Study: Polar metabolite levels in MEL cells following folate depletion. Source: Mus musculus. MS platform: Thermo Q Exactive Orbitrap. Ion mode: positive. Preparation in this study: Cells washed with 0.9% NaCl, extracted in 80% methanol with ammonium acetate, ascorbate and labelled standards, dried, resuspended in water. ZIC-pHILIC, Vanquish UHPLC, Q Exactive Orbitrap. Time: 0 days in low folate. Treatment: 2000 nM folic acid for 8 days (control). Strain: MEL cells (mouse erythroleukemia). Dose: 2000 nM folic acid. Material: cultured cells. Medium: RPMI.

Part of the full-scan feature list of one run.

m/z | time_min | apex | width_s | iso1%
90.055 | 11.40 | 7.2e4 | 132 | -
298.992 | 11.40 | 6.9e4 | 13 | -
306.094 | 11.42 | 1.1e5 | 12 | -
305.000 | 11.42 | 8.6e4 | 12 | -
521.066 | 11.42 | 8.3e4 | 8 | -
127.039 | 11.44 | 7.8e5 | 14 | -
207.005 | 11.44 | 4.7e5 | 14 | -
449.077 | 11.44 | 3.0e5 | 12 | 13
98.984 | 11.44 | 1.8e5 | 14 | -
177.050 | 11.44 | 8.9e4 | 9 | -
156.990 | 11.44 | 7.9e4 | 12 | -
433.096 | 11.46 | 1.0e5 | 10 | -
340.010 | 11.46 | 6.5e4 | 12 | -
187.000 | 11.48 | 7.1e5 | 16 | -
140.995 | 11.48 | 1.7e5 | 16 | -
204.027 | 11.48 | 1.0e5 | 14 | -
453.084 | 11.48 | 9.3e4 | 12 | -
304.024 | 11.48 | 5.8e4 | 12 | -
404.025 | 11.50 | 4.2e5 | 14 | -
484.276 | 11.50 | 3.4e5 | 16 | 24
277.102 | 11.50 | 1.3e5 | 11 | -
351.068 | 11.52 | 1.8e5 | 20 | -
233.914 | 11.52 | 9.5e4 | 119 | -
208.982 | 11.52 | 9.2e4 | 14 | -
290.145 | 11.56 | 4.1e5 | 15 | -
168.138 | 11.56 | 1.4e5 | 519 | -
492.062 | 11.56 | 1.1e5 | 14 | 12
336.140 | 11.56 | 8.4e4 | 15 | -
262.139 | 11.57 | 6.0e4 | 10 | -
263.087 | 11.59 | 1.9e5 | 12 | -
291.082 | 11.59 | 1.1e5 | 13 | -
235.913 | 11.63 | 7.8e4 | 47 | -
329.145 | 11.67 | 9.9e4 | 23 | -
360.140 | 11.67 | 6.6e4 | 14 | -
433.113 | 11.69 | 3.1e5 | 13 | 16
286.103 | 11.69 | 1.1e5 | 16 | -
164.128 | 11.71 | 1.5e5 | 40 | -
257.233 | 11.71 | 1.3e5 | 42 | -
505.943 | 11.71 | 1.1e5 | 14 | -
142.948 | 11.71 | 1.0e5 | 28 | -
